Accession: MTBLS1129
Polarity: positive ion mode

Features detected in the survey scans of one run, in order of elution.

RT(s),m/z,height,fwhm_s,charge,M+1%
157,455.849,3.5e3,2,-,-
157,406.680,3.3e3,2,-,-
157,715.793,3.3e3,3,-,-
157,403.891,2.0e4,2,3,58
157,605.834,1.4e4,2,-,-
157,416.539,9.7e3,2,-,-
157,397.888,7.0e3,2,3,80
157,416.879,5.4e3,2,-,-
157,745.415,5.3e3,2,-,-
157,606.334,4.7e3,2,-,-
157,774.395,4.5e3,2,-,-
157,399.520,4.4e3,2,3,74
157,312.661,3.3e3,2,-,-
157,608.311,1.1e4,3,2,60
157,443.259,8.5e3,2,-,-
157,663.380,7.8e3,1,-,-
157,455.237,5.2e3,2,-,-
157,118.065,4.9e3,3,-,-
157,341.679,4.2e3,2,-,-
157,218.974,4.2e3,7,-,-
157,594.316,3.9e3,3,2,79
157,373.219,3.5e3,2,-,-
157,429.238,3.4e3,2,2,50
158,575.341,2.1e4,2,2,58
158,553.774,1.0e4,2,-,-
158,586.333,9.4e3,2,2,59
158,597.316,6.6e3,2,-,-
158,594.309,4.6e3,3,2,66
158,177.138,4.1e3,5,-,-
158,597.825,3.8e3,2,-,-
158,336.247,3.8e3,2,-,-
158,458.440,3.6e3,2,-,-
158,500.601,7.5e3,2,3,77
158,476.277,6.2e3,2,2,65
158,736.898,4.5e3,2,-,-
158,363.208,1.9e4,2,2,31
158,363.459,1.5e4,2,-,-
158,733.843,1.0e4,2,2,82
158,502.217,7.0e3,2,3,97
158,507.619,5.3e3,2,3,84
